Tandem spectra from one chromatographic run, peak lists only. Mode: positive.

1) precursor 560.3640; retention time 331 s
strong (>30%): 469.809 464.791 362.380 275.173 191.131 165.109 161.119 133.086 131.109 117.089 115.078 103.075 101.060 87.059

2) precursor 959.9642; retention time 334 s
strong (>30%): 959.952
medium (5-30%): 944.269 826.950 806.998 803.084 727.332 679.008 618.722 611.371 546.544 341.142 299.067 269.152 204.892

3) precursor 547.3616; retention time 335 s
strong (>30%): 545.644 404.267 368.741 335.156 333.177 270.915 238.154 207.102 205.136 188.088 148.102 145.115 117.094 103.075

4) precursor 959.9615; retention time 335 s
strong (>30%): 959.962
medium (5-30%): 958.073 957.990 946.162 944.624 872.091 857.599 726.693 724.653 695.031 689.413 604.461 532.868 301.065

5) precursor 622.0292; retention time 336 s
strong (>30%): 622.028
medium (5-30%): 588.666 540.014 497.810 476.001 466.740 407.784 375.186 351.968 287.873 207.139 168.108 133.086 87.045

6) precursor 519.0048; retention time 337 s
strong (>30%): 507.503 498.487
medium (5-30%): 510.011 507.999 480.481 448.529 435.213 385.890 304.192 275.166 249.115 175.145 165.106 151.096

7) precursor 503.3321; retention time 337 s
strong (>30%): 450.334 415.403 361.362 334.183 329.884 307.264 293.104 261.168 167.109 165.075 153.062 117.094 103.076 87.080

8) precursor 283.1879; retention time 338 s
strong (>30%): 283.189 231.941
medium (5-30%): 266.948 251.901 216.120 203.911 165.022 121.100 101.060

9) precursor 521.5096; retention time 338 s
strong (>30%): 507.500 498.496
medium (5-30%): 499.587 466.962 446.827 416.820 406.785 391.203 387.168 331.329 310.920 284.181 157.125 89.059

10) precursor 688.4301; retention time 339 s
strong (>30%): 688.427
medium (5-30%): 685.945 467.270 411.232 398.287 367.181 245.177 223.153 185.079 177.113 161.116 147.103 117.091 103.076

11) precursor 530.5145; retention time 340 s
strong (>30%): 527.361 519.508 511.737 507.506 498.499 492.276 473.813 439.244 420.000 386.680 314.169 303.181 188.116 87.071

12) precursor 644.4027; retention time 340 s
strong (>30%): 644.401
medium (5-30%): 641.891 635.396 627.323 494.686 466.826 454.241 329.136 279.102 221.123 161.117 137.100 133.088 87.080

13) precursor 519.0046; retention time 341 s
strong (>30%): 507.505 184.072
medium (5-30%): 517.383 516.509 498.964 478.201 453.946 431.810 395.483 386.464 365.936 308.891 158.997 95.020

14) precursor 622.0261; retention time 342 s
strong (>30%): 622.025
medium (5-30%): 620.241 604.433 558.011 554.263 519.267 398.851 359.408 289.944 205.086 168.112 161.117 131.129 117.092

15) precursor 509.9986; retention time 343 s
strong (>30%): 507.990 507.497 498.492
medium (5-30%): 507.292 498.764 496.241 493.329 492.310 476.960 474.934 470.169 468.287 411.710 225.883

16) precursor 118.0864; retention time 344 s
strong (>30%): 118.087
medium (5-30%): 118.067

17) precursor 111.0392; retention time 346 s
strong (>30%): 100.034 99.865 96.009 91.023
medium (5-30%): 108.018 91.934

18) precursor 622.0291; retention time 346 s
strong (>30%): 622.028
medium (5-30%): 601.339 541.419 539.439 475.994 464.283 373.973 362.232 350.863 330.792 294.361 288.921 239.965 132.108

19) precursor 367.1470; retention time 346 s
strong (>30%): 287.190 261.179
medium (5-30%): 365.299 343.113 319.157 305.197 270.195 269.182 259.158 243.168 165.096 138.938 111.084 102.088

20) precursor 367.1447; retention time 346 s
strong (>30%): 367.146
medium (5-30%): 365.284 365.135 305.198 287.191 279.189 269.179 259.161 241.146 225.152
weak (<5%): 349.217 261.174 243.164 85.100

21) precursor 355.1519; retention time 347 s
strong (>30%): 355.153
medium (5-30%): 303.111 267.913 219.158 208.964 190.954 187.167 172.938 130.048 105.033
weak (<5%): 353.181 246.240 180.178 154.929

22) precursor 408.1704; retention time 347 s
strong (>30%): 385.154 303.158 287.190
medium (5-30%): 406.170 395.174 392.863 368.137 367.150 351.915 305.202 269.183 259.171 243.173 225.153

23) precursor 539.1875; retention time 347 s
strong (>30%): 539.188
medium (5-30%): 507.505 432.173 350.867 227.206 191.131 177.106 161.120
weak (<5%): 453.288 451.239 425.240 355.160 233.075 132.975

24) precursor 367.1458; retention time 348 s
strong (>30%): 367.145
medium (5-30%): 349.139 305.198 287.188 261.174 243.164 241.148 225.152
weak (<5%): 365.133 347.186 289.217 269.184 259.157 211.964

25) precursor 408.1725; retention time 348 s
strong (>30%): 385.156 367.144 287.191
medium (5-30%): 398.490 397.685 368.165 305.198 303.164 301.118 269.178 261.059 259.160 243.165 231.231

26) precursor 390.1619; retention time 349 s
strong (>30%): 385.151 369.142 367.143 305.199 287.186 274.893 243.166 241.129
medium (5-30%): 335.180 291.169 269.181 236.096 149.008 147.087

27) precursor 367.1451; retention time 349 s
strong (>30%): 367.149 305.197 287.185
medium (5-30%): 349.129 320.888 306.199 292.934 289.222 288.187 261.171 259.157 243.168 223.133 156.072

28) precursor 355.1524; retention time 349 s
strong (>30%): 355.151
medium (5-30%): 353.252 336.189 316.992 297.168 270.886 258.117 241.070 142.940
weak (<5%): 348.195 329.184 317.137 294.200 289.094

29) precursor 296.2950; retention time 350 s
strong (>30%): 296.293
medium (5-30%): 286.015 281.231 235.175 231.067 204.878 203.913 181.123 97.990 84.959
weak (<5%): 230.938

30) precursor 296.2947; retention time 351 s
strong (>30%): 287.064 277.905 276.202 271.112 239.234 224.152 161.095 137.132
medium (5-30%): 294.227

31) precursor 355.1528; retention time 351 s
strong (>30%): 355.151 219.159
medium (5-30%): 353.225 339.226 336.895 320.879 296.296 264.085 240.238 235.043 220.936 216.871 190.818 129.056

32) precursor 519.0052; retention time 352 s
strong (>30%): 507.488
medium (5-30%): 517.323 507.996 501.785 499.000 498.495 489.497 443.299 430.334 395.483 383.471 339.982 338.381 183.177

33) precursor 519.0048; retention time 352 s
strong (>30%): 517.329 507.658 507.506 498.491 227.198
medium (5-30%): 517.505 510.493 414.258 363.729 312.926 308.152 266.958 133.095 105.110

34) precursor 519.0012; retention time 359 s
strong (>30%): 517.335
medium (5-30%): 507.537 507.496 498.488 472.984 451.523 437.210 429.224 356.018 341.938 309.191 293.206 289.181 141.084

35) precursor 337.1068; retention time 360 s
strong (>30%): 337.103
medium (5-30%): 331.219 325.071 296.037 257.202 255.176 245.106 227.056 221.109 183.017

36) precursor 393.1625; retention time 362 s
strong (>30%): 393.160 350.811 331.208 328.208 323.211 319.863 317.197 307.142 301.108 297.241 262.177 241.149 171.105 163.113

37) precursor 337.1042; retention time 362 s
strong (>30%): 337.106
medium (5-30%): 335.255 335.222 308.796 296.325 284.860 181.981 137.006

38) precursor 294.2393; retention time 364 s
strong (>30%): 294.238 277.218
medium (5-30%): 283.150 275.197 271.927 237.897 235.184 231.211 179.009 153.092 149.051 113.095 91.053 90.974

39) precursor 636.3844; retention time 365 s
strong (>30%): 366.137 365.137
medium (5-30%): 633.406 588.254 481.196 447.205 420.312 398.665 390.282 275.195 233.118 227.208 141.096 89.060

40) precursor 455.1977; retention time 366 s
strong (>30%): 455.198 437.192 375.244
medium (5-30%): 439.177 438.190 373.208 357.234 331.216 313.207 287.189 244.164 243.165 241.152 225.157

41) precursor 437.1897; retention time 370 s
strong (>30%): 437.190 419.180
medium (5-30%): 435.178 402.169 385.136 383.144 365.152 339.150 332.014 295.175 294.823 279.032 269.133 229.160

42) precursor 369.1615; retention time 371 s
strong (>30%): 369.159
medium (5-30%): 358.362 351.159 351.121 338.888 335.191 334.138 208.964 194.944 190.951 172.939 154.928 136.920 107.071

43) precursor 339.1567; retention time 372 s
strong (>30%): 339.157
medium (5-30%): 337.191 319.215 296.328 296.286 295.231 272.897 249.928 249.206 243.050 227.053 181.082 142.938 105.071

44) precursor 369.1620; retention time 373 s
strong (>30%): 369.162 172.941
medium (5-30%): 351.152 338.885 322.398 321.128 320.875 319.871 308.871 291.867 287.195 229.125 190.953 164.928

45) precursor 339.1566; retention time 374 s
strong (>30%): 339.154 337.106
medium (5-30%): 337.218 337.154 331.117 316.382 296.295 285.860 237.101 231.049 142.937
weak (<5%): 316.818 297.699

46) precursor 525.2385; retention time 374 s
strong (>30%): 525.243
medium (5-30%): 445.287 419.265 375.242 331.216 251.077 243.162
weak (<5%): 446.285 401.259 357.233 287.189 261.168 233.073 207.054

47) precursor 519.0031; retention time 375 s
strong (>30%): 517.384 507.487 498.493 172.083
medium (5-30%): 516.732 516.496 501.139 498.600 480.976 395.476 335.203 241.212 181.041 175.112

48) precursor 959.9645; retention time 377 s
strong (>30%): 959.966 615.325 481.743 447.155 398.012 301.141
medium (5-30%): 958.257 902.625 766.542 758.427 667.802 543.345 397.133 241.082

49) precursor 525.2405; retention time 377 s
strong (>30%): 525.240
medium (5-30%): 523.335 522.070 509.397 446.289 445.290 419.279 375.244 261.177 251.081 243.161 227.198 189.042 131.105

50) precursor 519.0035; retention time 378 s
strong (>30%): 517.381 508.519 507.498
medium (5-30%): 511.024 499.130 488.479 473.323 461.882 418.730 384.025 369.115 323.244 317.186 230.923

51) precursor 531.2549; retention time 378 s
strong (>30%): 531.256 451.361
medium (5-30%): 513.351 506.766 498.499 452.376 445.390 428.292 427.305 391.316 343.251 221.139 177.111 133.086

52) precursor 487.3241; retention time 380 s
strong (>30%): 487.327
medium (5-30%): 467.451 452.230 424.831 424.234 410.827 407.334 338.876 327.840 276.151 260.965 252.974 241.222 161.133

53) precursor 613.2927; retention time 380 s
strong (>30%): 613.293
medium (5-30%): 534.335 533.334 233.067 189.045
weak (<5%): 489.308 446.288 445.280 419.296 401.259 288.199 277.094 251.086 243.163

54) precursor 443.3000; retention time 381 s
strong (>30%): 443.298 280.893 117.096
medium (5-30%): 437.199 431.123 419.128 387.255 368.865 367.174 311.141 292.861 221.118 135.082 95.082

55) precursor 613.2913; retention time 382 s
strong (>30%): 613.292
medium (5-30%): 533.339 375.240 341.134 277.098 251.073 241.215 227.128 207.049 189.045 133.088 109.101
weak (<5%): 450.322 253.212

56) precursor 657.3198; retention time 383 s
strong (>30%): 657.323 561.399
medium (5-30%): 598.347 590.735 577.359 562.402 489.298 445.281 281.155 277.104 257.246 251.082 233.071 133.091

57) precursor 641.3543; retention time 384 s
strong (>30%): 562.395 561.401
medium (5-30%): 639.413 611.304 582.228 563.395 527.320 517.355 467.838 450.323 370.286 337.308 334.195 167.108

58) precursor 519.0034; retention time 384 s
strong (>30%): 517.368 516.494 508.004 507.502 498.490 453.951 442.323 440.253 359.865 326.935 277.211 218.200
medium (5-30%): 460.988 434.148

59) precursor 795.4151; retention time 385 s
strong (>30%): 795.411
medium (5-30%): 793.394 774.432 715.521 695.464 683.078 675.459 657.952 534.808 451.378 435.222 303.200 295.216 283.193

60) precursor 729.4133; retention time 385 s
strong (>30%): 650.461 649.450
medium (5-30%): 624.694 612.880 534.078 523.268 491.264 456.822 389.811 366.950 281.251 213.126 90.068 89.059

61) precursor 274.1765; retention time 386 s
strong (>30%): 274.181
medium (5-30%): 266.890 257.138 238.150 237.145 234.084 233.034 219.087 143.108 88.075

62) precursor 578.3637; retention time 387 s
strong (>30%): 578.363 227.201
medium (5-30%): 575.871 575.362 481.302 398.887 301.271 222.139 177.113 164.100 133.086 117.088 103.075 85.103

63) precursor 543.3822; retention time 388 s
strong (>30%): 543.383 509.317 333.189 257.251 239.153 133.084
medium (5-30%): 520.652 324.850 316.219 296.829 211.040 177.109 155.098 90.069

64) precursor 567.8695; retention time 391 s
strong (>30%): 227.200
medium (5-30%): 561.544 520.721 464.088 401.157 325.228 304.189 228.203 228.160 181.174 147.104 117.072 103.078 95.085

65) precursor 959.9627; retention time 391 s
strong (>30%): 957.629
medium (5-30%): 959.968 865.817 841.539 772.764 751.691 728.463 709.195 616.235 558.296 541.257 523.308 365.158 303.182

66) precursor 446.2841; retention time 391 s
strong (>30%): 446.286
medium (5-30%): 444.275 443.777 437.238 435.290 409.167 303.187 292.001 289.159 243.153 173.093 145.042 99.120 89.061

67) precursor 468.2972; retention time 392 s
strong (>30%): 468.296 283.172
medium (5-30%): 465.296 451.349 430.280 349.338 307.674 284.178 221.135 210.117 177.114 133.088 89.059 85.099

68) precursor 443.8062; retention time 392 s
strong (>30%): 435.298 421.992 414.024 377.232 357.401 340.215 333.211 272.197 252.153 252.135 232.143 183.079 128.033 99.037

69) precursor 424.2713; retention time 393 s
strong (>30%): 424.271 239.151
medium (5-30%): 417.686 415.216 414.301 408.299 407.335 324.324 284.270 279.231 272.832 177.120 133.080 93.071

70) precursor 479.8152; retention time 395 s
strong (>30%): 227.200
medium (5-30%): 377.218 228.203 183.174
weak (<5%): 256.240 255.229 229.207 147.107 133.089 103.076

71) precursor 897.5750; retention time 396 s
strong (>30%): 897.576
weak (<5%): 895.617 894.629 893.625 697.392 674.687 569.328 417.165 409.383 347.156 322.237 230.073 228.204 227.200

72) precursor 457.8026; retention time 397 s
strong (>30%): 227.201
medium (5-30%): 434.841 433.193 409.202 377.224 369.730 274.223 228.204 227.141 184.184 181.082 151.085 140.095 103.074

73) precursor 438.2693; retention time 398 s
strong (>30%): 438.268 421.358 413.187 395.177 383.187 378.185 336.197 333.229 315.214 306.198 227.206 95.084
medium (5-30%): 316.224 271.192

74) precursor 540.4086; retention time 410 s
strong (>30%): 540.413 523.417 228.202 227.200
medium (5-30%): 538.302 519.000 495.360 494.384 383.819 269.250 172.019 145.117 122.070 103.077

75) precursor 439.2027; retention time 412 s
strong (>30%): 439.207 421.198 359.245 271.200
medium (5-30%): 434.811 377.261 341.233 315.223 290.245 279.087 255.204 249.210 239.151 205.083

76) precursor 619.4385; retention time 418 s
strong (>30%): 619.441
medium (5-30%): 617.357 584.344 476.782 429.339 305.254
weak (<5%): 540.376 423.171 337.296 309.286 307.955 303.180 297.291 267.131

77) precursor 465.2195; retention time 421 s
strong (>30%): 465.222
medium (5-30%): 446.931 423.179 396.137 393.689 391.280 369.292 305.202 278.155 271.190 270.256 267.167 234.923 95.087

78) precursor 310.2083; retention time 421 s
strong (>30%): 310.209
medium (5-30%): 308.227 291.892 274.180 245.865 238.152 193.114 182.107 165.200 129.020
weak (<5%): 291.150 290.897 214.051 201.116

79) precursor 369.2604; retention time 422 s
strong (>30%): 369.261
medium (5-30%): 350.868 341.182 328.373 324.351 324.329 310.869 268.269 196.088
weak (<5%): 365.132

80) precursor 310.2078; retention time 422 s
strong (>30%): 310.210 274.182
medium (5-30%): 308.136 238.151 223.206 219.086 211.164 210.116 201.115 195.115 175.092 168.872 156.070 135.113

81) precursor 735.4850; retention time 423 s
strong (>30%): 735.484 420.211
medium (5-30%): 733.478 732.941 726.671 698.722 566.342 529.777 388.264 385.260 338.112 337.102 311.290 177.163

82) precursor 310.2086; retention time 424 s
strong (>30%): 310.209
medium (5-30%): 275.163 274.187 273.133 255.114 245.173 238.159 237.099 233.073 229.147 219.211 202.127 169.985 97.065

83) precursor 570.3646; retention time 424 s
strong (>30%): 570.365 255.233
medium (5-30%): 567.334 510.272 509.245 498.251 456.430 417.993 265.150 257.238 256.244 173.076 133.086 89.063

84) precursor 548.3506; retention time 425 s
strong (>30%): 548.352 255.231
medium (5-30%): 546.407 546.370 545.359 443.293 419.871 377.214 256.234 210.111 177.113 133.084
weak (<5%): 388.127 255.278

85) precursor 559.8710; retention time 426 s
strong (>30%): 255.231
medium (5-30%): 559.871 431.338 347.142 339.222 256.234 225.102 164.118 103.076
weak (<5%): 302.151 259.081 257.243 133.081 104.082

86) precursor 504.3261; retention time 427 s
strong (>30%): 504.326 255.231
medium (5-30%): 502.336 501.821 501.379 501.334 332.201 330.732 285.277 247.934 231.861 205.043 177.110 89.057

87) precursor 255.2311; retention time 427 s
strong (>30%): 255.228 237.222 185.154
medium (5-30%): 238.214 219.215 200.173 199.167 177.158 171.137 125.095 123.115 121.101 85.101 83.084

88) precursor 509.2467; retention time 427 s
strong (>30%): 509.244 255.231
medium (5-30%): 498.491 447.293 403.273 382.385 297.209 284.261 257.238 256.237 253.180 244.906 180.113 133.086

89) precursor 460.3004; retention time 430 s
strong (>30%): 460.300 444.247 255.232
medium (5-30%): 458.360 457.797 457.349 457.315 441.385 378.222 334.178 283.178 177.119 131.074 85.099

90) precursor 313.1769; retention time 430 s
strong (>30%): 313.178
medium (5-30%): 311.250 311.186 299.080 277.061 239.866 207.095
weak (<5%): 297.140 285.252

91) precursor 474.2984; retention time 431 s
strong (>30%): 474.295 255.233
medium (5-30%): 471.785 256.236 95.086
weak (<5%): 471.815 453.417 333.193 308.112 211.205 193.193 181.086 103.092 103.074

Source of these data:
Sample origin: Homo sapiens
Mass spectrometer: maXis
Preparation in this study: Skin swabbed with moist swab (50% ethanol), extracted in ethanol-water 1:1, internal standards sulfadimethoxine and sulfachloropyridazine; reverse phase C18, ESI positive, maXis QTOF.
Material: facial skin swab
Clinical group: healthy
Method: C18 reverse phase, ESI positive, maXis
Extract: ethanol-water 1:1
Title: Shiseido skin samples
Tags: skin, beauty products
